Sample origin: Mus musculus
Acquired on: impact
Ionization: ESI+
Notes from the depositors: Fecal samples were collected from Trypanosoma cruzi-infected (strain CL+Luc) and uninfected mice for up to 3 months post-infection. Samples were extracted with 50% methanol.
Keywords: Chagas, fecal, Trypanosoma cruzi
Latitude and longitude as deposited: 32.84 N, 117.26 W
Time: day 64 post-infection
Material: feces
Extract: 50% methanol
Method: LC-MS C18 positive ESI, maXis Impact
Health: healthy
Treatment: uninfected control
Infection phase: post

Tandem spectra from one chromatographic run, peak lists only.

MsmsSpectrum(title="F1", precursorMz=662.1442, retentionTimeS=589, peaks=[(89.0652, 31), (99.0854, 34), (115.0807, 47), (117.0962, 100), (133.0913, 38), (157.1261, 46), (175.1367, 79), (233.1785, 37), (389.2532, 39), (405.2473, 30), (419.2635, 37), (447.2939, 48), (463.2884, 31), (477.3080, 30), (505.3363, 35), (563.3777, 42), (579.3734, 31), (621.4186, 34)])

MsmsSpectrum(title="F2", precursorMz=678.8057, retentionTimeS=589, peaks=[(99.0855, 37), (117.0961, 96), (133.0907, 51), (157.1259, 38), (175.1374, 63), (233.1786, 48), (313.2018, 48), (389.2526, 72), (396.2433, 40), (425.2650, 51), (433.2793, 37), (447.2939, 100), (483.3081, 42), (505.3360, 79), (512.3267, 41), (563.3775, 70), (621.4202, 67), (653.4094, 47)])

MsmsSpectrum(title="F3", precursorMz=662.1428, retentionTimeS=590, peaks=[(87.0494, 27), (99.0856, 36), (115.0800, 33), (117.0960, 100), (133.0901, 40), (157.1258, 37), (175.1377, 69), (233.1790, 37), (377.2173, 23), (389.2535, 40), (433.2803, 26), (447.2951, 59), (461.2919, 27), (491.3213, 23), (505.3351, 52), (563.3782, 46), (609.3857, 30), (621.4207, 43)])

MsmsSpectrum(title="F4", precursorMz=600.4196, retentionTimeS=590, peaks=[(117.0957, 62), (175.1377, 35), (186.1292, 28), (331.2117, 29), (361.2260, 37), (366.2315, 26), (380.2495, 30), (389.2545, 85), (395.2549, 34), (419.2639, 50), (424.2749, 33), (447.2964, 100), (477.3062, 35), (505.3384, 69), (511.3373, 33), (535.3472, 40), (563.3783, 68), (593.3877, 38)])

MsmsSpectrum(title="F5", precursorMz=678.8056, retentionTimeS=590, peaks=[(117.0961, 95), (133.0907, 46), (157.1268, 40), (175.1376, 67), (233.1789, 51), (363.2005, 46), (389.2538, 84), (396.2435, 41), (409.2713, 41), (425.2648, 60), (447.2941, 100), (454.2875, 55), (483.3071, 51), (505.3363, 100), (512.3263, 41), (563.3780, 84), (621.4188, 75), (653.4086, 44)])

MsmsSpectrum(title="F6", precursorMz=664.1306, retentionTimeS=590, peaks=[(99.0854, 47), (117.0960, 95), (133.0907, 50), (157.1270, 46), (175.1372, 73), (233.1787, 48), (377.2162, 37), (389.2552, 73), (403.2532, 48), (432.2721, 50), (435.2600, 36), (447.2956, 100), (461.2948, 50), (490.3148, 46), (505.3338, 78), (519.3335, 38), (563.3772, 72), (621.4196, 60)])

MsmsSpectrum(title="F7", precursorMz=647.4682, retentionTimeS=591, peaks=[(99.0859, 41), (115.0806, 32), (117.0958, 100), (157.1269, 46), (175.1373, 65), (233.1776, 43), (389.2543, 42), (419.2650, 45), (447.2963, 50), (477.3029, 35), (505.3352, 59), (535.3459, 30), (563.3779, 33), (593.3905, 36), (621.4223, 34), (623.3986, 33), (644.0977, 36), (644.4350, 43)])

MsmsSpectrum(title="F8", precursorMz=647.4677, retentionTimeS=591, peaks=[(99.0861, 40), (115.0804, 34), (117.0958, 100), (133.0906, 29), (157.1263, 44), (175.1373, 67), (233.1799, 40), (389.2525, 48), (391.2304, 29), (419.2651, 36), (433.2802, 29), (447.2937, 62), (505.3344, 53), (563.3790, 36), (593.3891, 31), (621.4211, 44), (623.3998, 33), (644.4347, 32)])

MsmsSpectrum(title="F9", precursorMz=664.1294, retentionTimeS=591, peaks=[(117.0957, 81), (133.0911, 46), (175.1373, 52), (377.2156, 45), (389.2541, 87), (403.2519, 49), (409.2693, 40), (432.2724, 55), (438.2903, 36), (447.2954, 100), (461.2925, 58), (490.3158, 48), (505.3355, 85), (519.3326, 37), (548.3572, 37), (563.3785, 63), (609.3858, 36), (621.4191, 67)])

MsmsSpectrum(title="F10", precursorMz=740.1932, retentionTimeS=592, peaks=[(87.0495, 31), (89.0648, 33), (99.0857, 40), (115.0804, 36), (117.0963, 100), (133.0902, 58), (157.1268, 51), (175.1372, 77), (177.1170, 32), (233.1780, 49), (447.2911, 21), (505.3301, 24), (549.3587, 21), (695.4588, 22), (736.4823, 41), (736.8210, 26), (737.1570, 31), (737.4979, 24)])

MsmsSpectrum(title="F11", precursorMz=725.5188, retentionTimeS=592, peaks=[(99.0861, 41), (115.0801, 41), (117.0960, 100), (133.0905, 53), (157.1271, 45), (175.1366, 79), (177.1172, 29), (233.1784, 33), (419.2673, 23), (463.2879, 26), (477.3026, 24), (651.4259, 25), (681.4405, 28), (695.4563, 27), (709.4764, 27), (722.1473, 33), (722.4823, 35), (722.8151, 29)])

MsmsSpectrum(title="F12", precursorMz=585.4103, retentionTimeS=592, peaks=[(117.0956, 48), (157.1264, 36), (175.1369, 41), (313.2000, 30), (331.2115, 49), (375.2377, 51), (389.2528, 100), (402.2635, 42), (431.2811, 32), (433.2798, 68), (447.2949, 96), (448.2982, 29), (460.3015, 44), (491.3214, 67), (505.3355, 68), (549.3627, 64), (563.3777, 75), (564.3803, 31)])

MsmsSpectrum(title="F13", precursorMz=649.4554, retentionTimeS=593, peaks=[(99.0852, 35), (117.0956, 95), (175.1373, 58), (313.2011, 34), (371.2405, 34), (381.2380, 35), (389.2527, 79), (391.2325, 37), (409.2692, 37), (410.2576, 42), (439.2799, 38), (447.2940, 100), (449.2749, 34), (468.3015, 44), (505.3349, 79), (563.3774, 65), (621.4167, 59), (623.3992, 42)])

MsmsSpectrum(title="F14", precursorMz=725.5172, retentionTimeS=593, peaks=[(87.0502, 32), (89.0657, 30), (99.0856, 52), (115.0804, 35), (117.0958, 100), (133.0901, 55), (157.1273, 38), (175.1371, 79), (177.1171, 34), (233.1779, 39), (463.2891, 22), (521.3314, 22), (535.3452, 21), (593.3859, 24), (681.4414, 22), (711.4509, 22), (722.1434, 30), (722.4818, 36)])

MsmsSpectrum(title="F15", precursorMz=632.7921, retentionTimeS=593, peaks=[(99.0854, 39), (108.0909, 40), (115.0799, 36), (117.0955, 100), (157.1273, 42), (175.1375, 70), (389.2532, 63), (405.2478, 35), (446.2860, 38), (447.2946, 81), (463.2889, 36), (477.3048, 33), (505.3346, 61), (521.3303, 49), (563.3772, 58), (579.3754, 38), (621.4189, 59), (629.7568, 39)])

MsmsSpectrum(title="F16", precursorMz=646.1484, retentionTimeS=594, peaks=[(117.0957, 100), (157.1262, 38), (175.1366, 79), (233.1785, 43), (389.2532, 72), (391.2326, 43), (447.2950, 85), (449.2748, 46), (468.3012, 38), (505.3357, 79), (507.3166, 41), (563.3784, 67), (565.3574, 41), (621.4189, 70), (623.4001, 57), (643.4243, 45), (643.7611, 40), (644.0952, 38)])

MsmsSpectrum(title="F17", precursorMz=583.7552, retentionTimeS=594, peaks=[(117.0957, 61), (175.1387, 45), (371.2420, 30), (375.2375, 57), (389.2536, 84), (402.2610, 41), (402.7637, 27), (409.2680, 35), (431.2779, 32), (433.2792, 65), (438.2855, 33), (447.2948, 100), (460.3024, 46), (489.3241, 38), (491.3220, 66), (505.3374, 74), (549.3654, 50), (563.3751, 65)])

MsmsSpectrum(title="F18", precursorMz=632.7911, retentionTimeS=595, peaks=[(99.0851, 40), (117.0959, 100), (133.0900, 35), (157.1272, 38), (175.1367, 83), (233.1777, 42), (313.2014, 35), (347.2063, 33), (389.2527, 75), (405.2489, 51), (433.2789, 32), (447.2947, 99), (463.2896, 43), (505.3362, 88), (521.3300, 40), (563.3779, 72), (579.3708, 48), (621.4199, 70)])

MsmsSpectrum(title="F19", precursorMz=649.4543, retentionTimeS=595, peaks=[(117.0960, 80), (175.1367, 60), (381.2384, 36), (389.2529, 78), (391.2324, 50), (409.2688, 46), (410.2618, 51), (439.2794, 54), (447.2939, 100), (449.2744, 43), (468.3038, 44), (497.3214, 40), (505.3349, 80), (507.3158, 35), (563.3787, 78), (565.3586, 36), (621.4206, 66), (623.3992, 56)])

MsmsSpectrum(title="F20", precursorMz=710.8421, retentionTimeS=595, peaks=[(87.0496, 27), (89.0645, 27), (99.0856, 35), (115.0800, 38), (117.0954, 100), (133.0902, 49), (157.1264, 45), (175.1367, 66), (177.1162, 34), (233.1777, 30), (419.2623, 25), (477.3068, 25), (521.3321, 25), (593.3882, 24), (637.4148, 25), (681.4413, 26), (707.4678, 37), (707.8008, 31)])

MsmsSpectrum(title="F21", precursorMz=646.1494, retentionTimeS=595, peaks=[(117.0957, 93), (175.1369, 60), (233.1786, 39), (389.2529, 79), (391.2321, 46), (439.2811, 39), (447.2942, 100), (449.2751, 41), (468.3018, 38), (505.3357, 89), (507.3156, 36), (563.3771, 69), (565.3577, 43), (621.4183, 67), (623.4012, 41), (643.4249, 92), (643.7601, 97), (644.0962, 70)])

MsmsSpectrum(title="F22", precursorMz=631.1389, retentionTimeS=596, peaks=[(99.0855, 35), (115.0799, 37), (117.0956, 92), (157.1266, 43), (175.1367, 69), (233.1773, 45), (389.2537, 86), (405.2476, 61), (417.2654, 39), (446.2883, 37), (447.2944, 100), (463.2898, 62), (475.3064, 42), (505.3361, 96), (521.3321, 43), (563.3763, 76), (579.3716, 42), (621.4188, 70)])

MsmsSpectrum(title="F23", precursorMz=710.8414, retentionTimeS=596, peaks=[(87.0495, 35), (99.0856, 41), (115.0801, 42), (117.0958, 100), (133.0909, 60), (157.1272, 48), (175.1373, 81), (233.1790, 45), (389.2498, 31), (447.2904, 39), (477.3056, 26), (505.3323, 39), (563.3762, 34), (621.4190, 35), (679.4601, 25), (695.4546, 25), (707.4694, 41), (707.8049, 34)])

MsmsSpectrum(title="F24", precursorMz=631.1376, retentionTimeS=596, peaks=[(117.0954, 74), (157.1259, 32), (175.1367, 52), (313.2025, 29), (347.2055, 35), (388.2444, 30), (389.2523, 63), (405.2487, 49), (417.2659, 31), (446.2864, 33), (447.2945, 100), (463.2881, 35), (475.3072, 31), (505.3360, 81), (521.3323, 41), (563.3786, 68), (579.3726, 39), (621.4183, 68)])

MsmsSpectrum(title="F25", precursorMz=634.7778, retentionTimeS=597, peaks=[(117.0961, 63), (175.1369, 39), (313.2016, 33), (347.2055, 32), (388.2455, 43), (389.2535, 83), (405.2473, 44), (409.2697, 33), (417.2673, 45), (446.2869, 58), (447.2936, 100), (463.2901, 46), (475.3084, 41), (504.3274, 34), (505.3357, 82), (563.3780, 65), (579.3735, 36), (621.4182, 58)])

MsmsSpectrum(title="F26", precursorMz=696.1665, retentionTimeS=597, peaks=[(89.0656, 29), (99.0851, 29), (115.0803, 40), (117.0957, 100), (133.0914, 45), (157.1269, 41), (175.1378, 65), (233.1787, 37), (405.2487, 30), (419.2635, 41), (447.2916, 38), (477.3054, 30), (593.3878, 33), (623.4002, 28), (651.4296, 35), (692.7971, 38), (693.1326, 47), (693.4678, 29)])

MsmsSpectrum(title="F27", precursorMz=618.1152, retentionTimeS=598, peaks=[(87.0498, 27), (117.0959, 71), (157.1266, 31), (175.1371, 48), (233.1776, 28), (361.2227, 39), (389.2536, 76), (395.2545, 30), (419.2631, 56), (424.2778, 30), (447.2942, 100), (453.2958, 39), (477.3052, 43), (482.3175, 32), (505.3378, 77), (535.3466, 40), (563.3789, 60), (593.3891, 47)])

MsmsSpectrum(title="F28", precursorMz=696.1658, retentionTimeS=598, peaks=[(87.0494, 37), (99.0857, 52), (115.0800, 37), (117.0960, 100), (133.0909, 47), (157.1272, 51), (175.1375, 88), (233.1790, 54), (389.2520, 40), (419.2659, 28), (433.2787, 28), (447.2947, 40), (505.3361, 40), (563.3792, 32), (621.4175, 38), (665.4451, 31), (679.4598, 35), (693.1298, 31)])

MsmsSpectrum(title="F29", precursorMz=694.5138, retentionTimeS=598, peaks=[(99.0859, 40), (115.0806, 40), (117.0961, 100), (133.0910, 50), (157.1270, 45), (175.1371, 86), (233.1789, 45), (389.2535, 39), (447.2959, 46), (505.3388, 42), (563.3776, 37), (621.4197, 34), (651.4354, 29), (653.4130, 29), (679.4598, 43), (692.1232, 50), (692.4609, 55), (692.7939, 59)])

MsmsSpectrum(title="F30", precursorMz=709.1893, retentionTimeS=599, peaks=[(99.0860, 34), (115.0810, 32), (117.0961, 100), (157.1261, 35), (175.1374, 68), (233.1785, 44), (349.1856, 39), (389.2488, 51), (447.2905, 74), (476.3010, 32), (505.3334, 78), (563.3746, 62), (581.3524, 36), (621.4172, 58), (679.4589, 58), (706.8029, 76), (707.1341, 84), (707.4707, 69)])
